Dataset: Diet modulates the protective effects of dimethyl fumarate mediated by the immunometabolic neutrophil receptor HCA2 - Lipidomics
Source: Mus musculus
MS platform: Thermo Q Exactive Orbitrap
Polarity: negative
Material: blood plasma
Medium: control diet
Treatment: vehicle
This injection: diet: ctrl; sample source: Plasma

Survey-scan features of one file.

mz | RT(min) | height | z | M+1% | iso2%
1265.9815 | 2.06 | 4.0e4 | - | - | -
599.0294 | 2.06 | 3.7e4 | - | - | -
485.0687 | 2.08 | 3.8e5 | 1 | 21 | -
536.2996 | 2.08 | 1.1e5 | - | - | -
1003.0707 | 2.08 | 5.8e4 | - | - | -
547.9568 | 2.08 | 5.7e4 | - | - | -
486.9872 | 2.08 | 4.0e4 | - | - | -
323.1685 | 2.11 | 7.7e4 | - | - | -
285.2071 | 2.11 | 7.3e4 | - | - | -
387.0345 | 2.11 | 5.6e4 | - | - | -
269.0875 | 2.11 | 3.7e4 | - | - | -
610.3151 | 2.13 | 2.1e5 | 1 | 29 | -
550.2939 | 2.13 | 1.5e5 | - | - | -
389.2698 | 2.13 | 1.1e5 | - | - | -
654.3035 | 2.18 | 1.0e5 | - | - | -
315.2537 | 2.22 | 7.4e5 | 1 | 22 | -
326.1875 | 2.22 | 5.3e5 | 1 | 8 | -
483.3114 | 2.22 | 2.7e5 | 1 | 39 | -
501.3005 | 2.22 | 1.2e5 | - | - | -
327.1799 | 2.22 | 1.1e5 | - | - | -
643.2891 | 2.22 | 1.1e5 | - | - | -
301.2170 | 2.22 | 6.7e4 | - | - | -
498.2627 | 2.24 | 1.5e5 | - | - | -
277.2170 | 2.24 | 8.7e4 | - | - | -
474.2622 | 2.29 | 2.1e5 | - | - | -
295.2274 | 2.29 | 1.2e5 | - | - | -
761.5061 | 2.29 | 1.1e5 | - | - | -
452.2781 | 2.33 | 4.2e5 | - | - | -
857.1562 | 2.33 | 6.9e4 | - | - | -
455.3163 | 2.35 | 3.8e5 | - | - | -
339.1992 | 2.35 | 2.6e5 | - | - | -
626.3463 | 2.45 | 4.2e5 | - | - | -
602.3015 | 2.45 | 3.9e5 | - | - | -
1057.6472 | 2.49 | 6.8e5 | - | - | -
711.1967 | 2.49 | 5.7e5 | - | - | -
1134.6760 | 2.69 | 5.5e5 | - | - | -
315.0408 | 2.82 | 4.1e5 | - | - | -
1221.6463 | 2.86 | 4.8e5 | - | - | -
492.3092 | 2.86 | 3.9e5 | - | - | -
658.3325 | 2.91 | 5.0e5 | - | - | -
329.0464 | 2.91 | 2.6e5 | - | - | -
1111.6868 | 2.91 | 2.2e5 | - | - | -
1581.0060 | 2.95 | 7.3e5 | - | - | -
1153.6630 | 2.95 | 6.2e5 | 1 | 74 | -
676.3049 | 2.95 | 5.2e5 | - | - | -
597.3035 | 2.95 | 3.4e5 | - | - | -
1079.6872 | 3.14 | 7.4e5 | - | - | -
980.6696 | 3.28 | 4.1e5 | - | - | -
1074.6702 | 3.34 | 2.4e5 | - | - | -
544.3458 | 3.38 | 7.5e5 | - | - | -
702.3204 | 3.38 | 5.9e5 | - | - | -
378.2407 | 3.38 | 3.6e5 | - | - | -
2102.2722 | 3.38 | 3.1e5 | - | - | -
2059.2502 | 3.38 | 3.0e5 | 1 | 81 | -
553.3242 | 3.38 | 2.1e5 | - | - | -
546.2812 | 3.38 | 2.0e5 | - | - | -
770.3080 | 3.38 | 1.9e5 | - | - | -
2014.2241 | 3.43 | 4.7e5 | 1 | 105 | 66
1970.1944 | 3.43 | 4.7e5 | 1 | 108 | 70
321.2097 | 3.43 | 1.7e5 | - | - | -
653.4056 | 3.47 | 6.5e5 | 1 | 33 | -
1882.1440 | 3.47 | 5.6e5 | 1 | 110 | 71
1926.1694 | 3.47 | 5.5e5 | 1 | 103 | 63
524.3349 | 3.47 | 5.3e5 | - | - | -
464.3137 | 3.47 | 3.6e5 | 1 | 28 | -
660.3496 | 3.47 | 2.0e5 | - | - | -
307.2637 | 3.47 | 1.6e5 | - | - | -
496.3035 | 3.47 | 1.5e5 | - | - | -
1838.1201 | 3.52 | 6.4e5 | 1 | 104 | 56
1794.0938 | 3.52 | 6.3e5 | 1 | 94 | 56
701.4265 | 3.52 | 1.9e5 | 1 | 49 | -
745.4533 | 3.52 | 7.8e4 | - | - | -
627.4837 | 3.52 | 7.0e4 | - | - | -
316.0441 | 3.52 | 4.4e4 | - | - | -
351.0118 | 3.52 | 4.1e4 | - | - | -
1750.0678 | 3.57 | 6.0e5 | 1 | 89 | 45
1706.0437 | 3.57 | 5.4e5 | 1 | 86 | 48
1662.0178 | 3.57 | 4.3e5 | 1 | 108 | 52
594.3387 | 3.57 | 1.4e5 | - | - | -
662.3260 | 3.57 | 8.1e4 | - | - | -
1049.6785 | 3.57 | 5.7e4 | - | - | -
377.2457 | 3.57 | 4.5e4 | - | - | -
586.2149 | 3.57 | 4.3e4 | - | - | -
436.2828 | 3.62 | 7.1e5 | 1 | 29 | -
622.3337 | 3.62 | 4.4e5 | 1 | 25 | -
1617.9903 | 3.62 | 4.1e5 | 1 | 68 | 38
1573.9649 | 3.62 | 2.8e5 | 1 | 84 | 46
690.3210 | 3.62 | 2.4e5 | 1 | 30 | -
269.2483 | 3.62 | 1.9e5 | 1 | 19 | -
758.3086 | 3.62 | 1.4e5 | - | - | -
826.2953 | 3.62 | 8.2e4 | - | - | -
463.2910 | 3.62 | 7.9e4 | - | - | -
1199.6698 | 3.62 | 6.9e4 | - | - | -
894.2837 | 3.62 | 5.8e4 | - | - | -
504.2710 | 3.62 | 5.0e4 | - | - | -
1245.3264 | 3.62 | 4.9e4 | - | - | -
1365.9731 | 3.62 | 4.2e4 | - | - | -
602.1621 | 3.66 | 7.5e5 | 1 | 42 | 7
1229.3305 | 3.66 | 4.4e5 | 1 | 90 | 42
674.1846 | 3.66 | 1.9e5 | 1 | 33 | -
1529.9385 | 3.66 | 1.8e5 | 1 | 80 | 41
494.2886 | 3.66 | 1.8e5 | 1 | 32 | -
658.1729 | 3.66 | 1.2e5 | 1 | 43 | -
568.1770 | 3.66 | 1.2e5 | - | - | -
1486.9158 | 3.66 | 1.1e5 | - | - | -
1123.5108 | 3.66 | 1.1e5 | - | - | -
676.1624 | 3.66 | 7.1e4 | 1 | 52 | -
740.1089 | 3.66 | 6.8e4 | - | - | -
540.1615 | 3.66 | 6.7e4 | - | - | -
1227.3349 | 3.66 | 6.6e4 | 1 | 78 | -
1289.3872 | 3.66 | 6.5e4 | 1 | 90 | -
600.1667 | 3.66 | 5.4e4 | - | - | -
962.2702 | 3.66 | 5.1e4 | - | - | -
632.1721 | 3.66 | 4.9e4 | - | - | -
982.1500 | 3.66 | 4.7e4 | - | - | -
959.1655 | 3.66 | 4.3e4 | - | - | -
544.3170 | 3.66 | 4.0e4 | - | - | -
692.1313 | 3.66 | 3.9e4 | - | - | -
682.1496 | 3.71 | 4.1e5 | 1 | 46 | 10
750.1373 | 3.71 | 3.0e5 | 1 | 44 | -
466.2938 | 3.71 | 2.5e5 | 1 | 22 | -
674.2190 | 3.71 | 1.6e5 | 1 | 54 | -
438.2989 | 3.71 | 1.3e5 | - | - | -
818.1244 | 3.71 | 1.3e5 | - | - | -
636.1442 | 3.71 | 8.0e4 | 1 | 47 | -
624.1438 | 3.71 | 6.8e4 | - | - | -
1441.8874 | 3.71 | 6.7e4 | - | - | -
586.1662 | 3.71 | 6.6e4 | - | - | -
650.1396 | 3.71 | 5.6e4 | - | - | -
699.0781 | 3.71 | 5.4e4 | - | - | -
380.2567 | 3.71 | 5.3e4 | - | - | -
540.3651 | 3.71 | 5.0e4 | - | - | -
453.2623 | 3.71 | 4.9e4 | - | - | -
585.1585 | 3.71 | 4.8e4 | - | - | -
541.1661 | 3.71 | 3.8e4 | - | - | -
557.1081 | 3.76 | 5.8e5 | - | - | -
580.3618 | 3.76 | 5.7e5 | 1 | 28 | -
485.0685 | 3.76 | 5.6e5 | - | - | -
520.3406 | 3.76 | 3.7e5 | 1 | 29 | -
462.2989 | 3.76 | 2.1e5 | 1 | 21 | -
271.2277 | 3.76 | 1.2e5 | - | - | -
524.2990 | 3.76 | 9.2e4 | - | - | -
489.3064 | 3.76 | 8.4e4 | - | - | -
520.3054 | 3.76 | 6.4e4 | - | - | -
648.2079 | 3.76 | 3.7e4 | - | - | -
489.2775 | 3.81 | 1.7e5 | - | - | -
390.2681 | 3.81 | 1.5e5 | - | - | -
326.1875 | 3.81 | 4.5e4 | - | - | -
1363.6742 | 3.85 | 4.1e5 | - | - | -
535.3998 | 3.85 | 4.1e5 | - | - | -
840.3123 | 3.85 | 2.9e5 | - | - | -
694.4297 | 3.85 | 1.9e5 | 1 | 41 | -
424.2855 | 3.85 | 1.3e5 | - | - | -
957.3277 | 3.85 | 1.2e5 | - | - | -
618.3775 | 3.85 | 1.0e5 | - | - | -
405.1889 | 3.85 | 8.5e4 | - | - | -
294.1788 | 3.85 | 3.8e4 | - | - | -
327.2326 | 3.89 | 7.5e5 | - | - | -
908.2994 | 3.89 | 2.6e5 | - | - | -
626.3211 | 3.89 | 1.8e5 | - | - | -
1887.0375 | 3.94 | 2.8e5 | - | - | -
1217.6701 | 3.94 | 2.7e5 | - | - | -
867.3593 | 3.94 | 2.6e5 | - | - | -
1819.0484 | 3.97 | 6.5e5 | 1 | 98 | 52
1390.7199 | 3.97 | 5.3e5 | 1 | 55 | -
2342.3999 | 3.97 | 3.5e5 | 1 | 148 | 83
1135.7509 | 3.97 | 3.2e5 | 1 | 64 | -
1203.7362 | 3.97 | 2.5e5 | - | - | -
1175.6844 | 3.97 | 2.4e5 | 1 | 90 | -
1244.6856 | 3.97 | 1.8e5 | - | - | -
1673.0438 | 3.97 | 1.7e5 | - | - | -
1741.0349 | 3.97 | 1.7e5 | - | - | -
1081.6965 | 4.02 | 5.6e5 | 1 | 60 | 60
1105.7428 | 4.02 | 5.4e5 | 1 | 69 | -
509.2881 | 4.02 | 4.6e5 | - | - | -
1674.0492 | 4.02 | 3.4e5 | 1 | 60 | -
585.3511 | 4.02 | 3.1e5 | - | - | -
1063.6900 | 4.02 | 3.0e5 | - | - | -
1108.7143 | 4.02 | 2.6e5 | 1 | 57 | -
1743.0279 | 4.02 | 2.4e5 | - | - | -
1768.0485 | 4.02 | 2.4e5 | - | - | -
1709.0894 | 4.02 | 2.3e5 | - | - | -
1221.6801 | 4.02 | 2.3e5 | - | - | -
1698.0956 | 4.02 | 2.0e5 | - | - | -
437.2658 | 4.02 | 1.8e5 | - | - | -
652.3229 | 4.02 | 1.5e5 | - | - | -
1061.6765 | 4.05 | 6.1e5 | - | - | -
1149.6831 | 4.05 | 4.3e5 | 1 | 54 | 42
1185.7283 | 4.05 | 4.0e5 | - | - | -
1888.0381 | 4.05 | 3.3e5 | - | - | -
1595.0215 | 4.05 | 3.1e5 | - | - | -
1173.7274 | 4.05 | 3.1e5 | - | - | -
1915.0803 | 4.05 | 3.0e5 | - | - | -
2118.3778 | 4.05 | 2.8e5 | - | - | -
1458.7048 | 4.05 | 2.7e5 | - | - | -
1297.6928 | 4.05 | 2.7e5 | - | - | -
1664.0144 | 4.05 | 2.5e5 | - | - | -
293.1754 | 4.05 | 2.2e5 | - | - | -
309.2793 | 4.05 | 2.2e5 | - | - | -
299.2583 | 4.05 | 1.7e5 | - | - | -
1432.6647 | 4.05 | 1.6e5 | - | - | -
1732.0006 | 4.05 | 1.4e5 | - | - | -
1285.6573 | 4.05 | 1.4e5 | - | - | -
1365.6794 | 4.05 | 1.4e5 | - | - | -
1312.6695 | 4.05 | 1.3e5 | - | - | -
1071.6600 | 4.11 | 6.5e5 | 1 | 63 | -
1139.6483 | 4.11 | 4.5e5 | - | - | -
537.4156 | 4.11 | 4.3e5 | - | - | -
662.3643 | 4.11 | 1.5e5 | - | - | -
772.3249 | 4.16 | 6.9e5 | - | - | -
840.3124 | 4.16 | 4.6e5 | 1 | 33 | -
379.1579 | 4.16 | 4.3e5 | - | - | -
908.3005 | 4.16 | 3.2e5 | - | - | -
279.2327 | 4.16 | 2.8e5 | - | - | -
616.2841 | 4.16 | 2.4e5 | - | - | -
347.2202 | 4.16 | 2.4e5 | - | - | -
361.1629 | 4.16 | 2.4e5 | - | - | -
684.2718 | 4.16 | 1.7e5 | - | - | -
563.4322 | 4.16 | 1.6e5 | - | - | -
694.3083 | 4.16 | 1.5e5 | - | - | -
349.2416 | 4.16 | 1.3e5 | - | - | -
1003.3355 | 4.16 | 1.2e5 | - | - | -
957.3294 | 4.16 | 1.0e5 | - | - | -
762.2964 | 4.16 | 9.4e4 | - | - | -
378.2420 | 4.16 | 8.7e4 | - | - | -
538.2694 | 4.16 | 6.2e4 | - | - | -
798.3418 | 4.16 | 5.5e4 | - | - | -
344.0044 | 4.16 | 3.8e4 | - | - | -
976.2885 | 4.19 | 2.2e5 | - | - | -
620.3938 | 4.19 | 1.3e5 | 1 | 29 | -
1044.2759 | 4.19 | 1.2e5 | - | - | -
830.2845 | 4.19 | 9.1e4 | - | - | -
560.3733 | 4.19 | 8.7e4 | 1 | 40 | -
966.2602 | 4.19 | 5.7e4 | - | - | -
888.2372 | 4.19 | 5.2e4 | - | - | -
952.3269 | 4.19 | 5.0e4 | - | - | -
925.2851 | 4.19 | 4.6e4 | - | - | -
884.3407 | 4.19 | 4.1e4 | - | - | -
789.3147 | 4.19 | 3.9e4 | - | - | -
956.2255 | 4.19 | 3.7e4 | - | - | -
1020.3156 | 4.19 | 3.6e4 | - | - | -
825.1091 | 4.22 | 5.3e5 | 1 | 48 | 28
441.2037 | 4.22 | 3.0e5 | 1 | 25 | -
797.1143 | 4.22 | 9.6e4 | - | - | -
1112.2629 | 4.22 | 7.5e4 | - | - | -
541.3355 | 4.22 | 5.5e4 | - | - | -
369.3011 | 4.22 | 4.8e4 | - | - | -
398.2343 | 4.25 | 2.5e5 | 1 | 26 | -
655.1613 | 4.25 | 1.1e5 | - | - | -
656.1618 | 4.25 | 8.1e4 | 1 | 65 | -
645.1319 | 4.25 | 5.7e4 | 1 | 48 | 68
842.0998 | 4.25 | 4.9e4 | - | - | -
395.2445 | 4.25 | 3.6e4 | - | - | -
396.2188 | 4.27 | 4.9e5 | 1 | 27 | -
589.4491 | 4.27 | 9.6e4 | 1 | 50 | -
619.4597 | 4.27 | 7.9e4 | - | - | -
497.3318 | 4.27 | 4.0e4 | - | - | -
605.2402 | 4.30 | 3.3e5 | 1 | 38 | 6
859.5394 | 4.30 | 2.5e5 | 1 | 55 | 18
627.2220 | 4.30 | 1.7e5 | 1 | 41 | -
649.2043 | 4.30 | 1.4e5 | 1 | 41 | -
494.3278 | 4.30 | 8.5e4 | 1 | 26 | -
492.3471 | 4.30 | 7.5e4 | 1 | 28 | -
673.2283 | 4.30 | 6.7e4 | 1 | 38 | -
552.3685 | 4.30 | 6.5e4 | 1 | 28 | -
875.5328 | 4.30 | 5.7e4 | 1 | 59 | -
741.2159 | 4.30 | 4.5e4 | - | - | -
671.1864 | 4.30 | 4.3e4 | - | - | -
522.3226 | 4.33 | 1.6e5 | 1 | 25 | -
873.5185 | 4.33 | 7.6e4 | 1 | 63 | -
491.3237 | 4.36 | 7.2e4 | 1 | 25 | -
1126.2794 | 4.36 | 5.8e4 | - | - | -
622.3725 | 4.36 | 5.6e4 | 1 | 42 | -
507.3158 | 4.36 | 4.2e4 | - | - | -
535.3491 | 4.36 | 3.7e4 | - | - | -
464.3157 | 4.40 | 6.8e5 | 1 | 28 | -
494.3630 | 4.40 | 5.0e5 | 1 | 30 | 5
554.3844 | 4.40 | 4.3e5 | 1 | 29 | 6
650.3675 | 4.40 | 3.3e5 | 1 | 33 | 7
481.3002 | 4.40 | 2.5e5 | 1 | 30 | 6
718.3553 | 4.40 | 2.4e5 | 1 | 35 | 7
463.2901 | 4.40 | 2.4e5 | 1 | 22 | -
981.1332 | 4.40 | 1.9e5 | 1 | 62 | 37
786.3427 | 4.40 | 1.6e5 | 1 | 34 | -
297.2804 | 4.40 | 1.6e5 | 1 | 19 | -
854.3305 | 4.40 | 1.2e5 | 1 | 42 | -
922.3185 | 4.40 | 1.2e5 | 1 | 31 | 11
990.3063 | 4.40 | 9.5e4 | 1 | 39 | -
971.1039 | 4.40 | 7.4e4 | 1 | 52 | 55
1058.2931 | 4.40 | 6.6e4 | 1 | 38 | -
998.1230 | 4.40 | 6.5e4 | 1 | 55 | -
485.0701 | 4.40 | 6.5e4 | - | - | -
532.3033 | 4.40 | 5.1e4 | - | - | -
690.3605 | 4.40 | 4.2e4 | 1 | 33 | -
640.3390 | 4.40 | 4.1e4 | - | - | -
1194.2697 | 4.40 | 3.5e4 | - | - | -
727.1360 | 4.43 | 8.2e4 | 1 | 57 | 80
313.0792 | 4.43 | 8.0e4 | - | - | -
754.1549 | 4.43 | 7.7e4 | 1 | 44 | 30
524.3374 | 4.43 | 7.7e4 | - | - | -
737.1651 | 4.43 | 5.9e4 | - | - | -
297.0477 | 4.43 | 4.9e4 | - | - | -
520.3787 | 4.43 | 3.7e4 | - | - | -
781.1913 | 4.43 | 3.7e4 | - | - | -
466.3322 | 4.47 | 3.8e5 | 1 | 26 | 4
1045.6753 | 4.47 | 1.1e5 | 1 | 59 | -
651.3420 | 4.47 | 5.3e4 | 1 | 37 | -
974.5683 | 4.47 | 4.0e4 | 1 | 58 | -
722.4648 | 4.50 | 7.6e4 | 1 | 41 | -
299.2600 | 4.50 | 5.7e4 | 1 | 21 | -
776.5178 | 4.50 | 5.2e4 | 1 | 47 | -
511.3480 | 4.54 | 5.1e4 | 1 | 25 | -
569.3036 | 4.56 | 1.1e5 | 1 | 37 | -
637.2916 | 4.56 | 5.1e4 | 1 | 34 | -
705.2796 | 4.56 | 4.8e4 | 1 | 39 | -
773.2673 | 4.56 | 3.7e4 | 1 | 38 | -
452.2800 | 4.58 | 6.9e4 | 1 | 21 | -
670.4483 | 4.58 | 5.9e4 | 1 | 44 | -
591.4652 | 4.61 | 3.1e5 | 1 | 38 | -
423.3284 | 4.61 | 1.3e5 | 1 | 38 | -
613.4474 | 4.61 | 1.0e5 | 1 | 37 | -
703.5073 | 4.64 | 4.6e4 | - | - | -
1165.6872 | 4.67 | 3.8e5 | 1 | 85 | 34
463.2900 | 4.67 | 3.2e5 | 1 | 31 | -
929.5820 | 4.67 | 1.6e5 | 1 | 64 | -
340.2115 | 4.67 | 8.9e4 | - | - | -
545.2935 | 4.67 | 8.7e4 | - | - | -
485.3385 | 4.67 | 4.7e4 | - | - | -
531.2776 | 4.67 | 4.6e4 | - | - | -
562.2837 | 4.67 | 3.9e4 | - | - | -
478.2945 | 4.67 | 3.6e4 | - | - | -
967.5739 | 4.69 | 4.3e5 | 1 | 65 | 45
588.8992 | 4.69 | 3.4e5 | 1 | 12 | -
520.9113 | 4.69 | 3.3e5 | 1 | 9 | -
1027.6638 | 4.69 | 3.1e5 | 1 | 61 | 22
994.5935 | 4.69 | 2.2e5 | 1 | 57 | 24
323.2208 | 4.69 | 1.9e5 | 1 | 23 | -
344.9988 | 4.69 | 1.6e5 | - | - | -
977.6033 | 4.69 | 1.5e5 | 1 | 56 | -
602.9150 | 4.69 | 1.5e5 | - | - | -
665.3579 | 4.69 | 1.5e5 | 1 | 41 | 13
656.8872 | 4.69 | 1.4e5 | 1 | 16 | -
534.9271 | 4.69 | 1.3e5 | - | - | -
452.9238 | 4.69 | 1.3e5 | - | - | -
255.2335 | 4.69 | 1.3e5 | - | - | -
731.1475 | 4.69 | 1.0e5 | - | - | -
931.5956 | 4.69 | 1.0e5 | 1 | 60 | -
799.1348 | 4.69 | 9.8e4 | - | - | -
709.4341 | 4.69 | 8.5e4 | 1 | 39 | -
867.1233 | 4.69 | 7.5e4 | - | - | -
670.9031 | 4.69 | 7.4e4 | - | - | -
459.1963 | 4.69 | 7.3e4 | - | - | -
751.9218 | 4.69 | 7.3e4 | 1 | 18 | -
687.3397 | 4.69 | 7.2e4 | 1 | 60 | -
475.3286 | 4.69 | 6.6e4 | - | - | -
604.8732 | 4.69 | 5.3e4 | - | - | -
701.4291 | 4.69 | 5.2e4 | - | - | -
819.9099 | 4.69 | 5.2e4 | - | - | -
466.9393 | 4.69 | 5.2e4 | - | - | -
385.1915 | 4.69 | 5.1e4 | - | - | -
696.4633 | 4.69 | 4.7e4 | 1 | 45 | -
536.8853 | 4.69 | 4.6e4 | - | - | -
1010.3771 | 4.69 | 4.5e4 | - | - | -
1095.6513 | 4.69 | 4.5e4 | - | - | -
663.1594 | 4.69 | 4.3e4 | - | - | -
409.3120 | 4.69 | 4.2e4 | - | - | -
646.8590 | 4.69 | 4.1e4 | - | - | -
947.5916 | 4.69 | 3.9e4 | 1 | 54 | -
397.2273 | 4.69 | 3.8e4 | - | - | -
481.3333 | 4.69 | 3.7e4 | - | - | -
629.9622 | 4.69 | 3.6e4 | - | - | -
582.8823 | 4.69 | 3.5e4 | - | - | -
355.1589 | 4.75 | 6.1e5 | 1 | 18 | -
315.0421 | 4.75 | 4.1e5 | 1 | 11 | -
361.1641 | 4.75 | 2.7e5 | 1 | 21 | -
293.1763 | 4.75 | 2.4e5 | 1 | 20 | -
547.9589 | 4.75 | 1.2e5 | 1 | 18 | -
683.9342 | 4.75 | 1.1e5 | 1 | 21 | -
615.9466 | 4.75 | 9.2e4 | 1 | 17 | -
871.5762 | 4.75 | 8.2e4 | - | - | -
692.4317 | 4.75 | 6.7e4 | - | - | -
578.8708 | 4.75 | 5.8e4 | - | - | -
609.4749 | 4.75 | 5.6e4 | 1 | 39 | -
510.8826 | 4.75 | 5.6e4 | - | - | -
441.0889 | 4.78 | 4.3e5 | 1 | 29 | -
281.2491 | 4.78 | 2.8e5 | 1 | 16 | -
381.1747 | 4.78 | 2.5e5 | 1 | 21 | -
515.3306 | 4.78 | 2.5e5 | 1 | 31 | 7
349.2367 | 4.78 | 1.6e5 | 1 | 23 | -
440.0812 | 4.78 | 1.3e5 | - | - | -
459.3280 | 4.78 | 1.3e5 | 1 | 37 | -
825.1509 | 4.78 | 7.5e4 | - | - | -
757.1632 | 4.78 | 7.2e4 | - | - | -
411.2075 | 4.78 | 6.7e4 | - | - | -
621.1877 | 4.78 | 5.4e4 | - | - | -
689.1757 | 4.78 | 5.3e4 | - | - | -
485.2121 | 4.78 | 5.0e4 | - | - | -
834.5527 | 4.78 | 4.9e4 | 1 | 59 | -
718.4473 | 4.78 | 3.9e4 | - | - | -
429.1516 | 4.78 | 3.8e4 | - | - | -
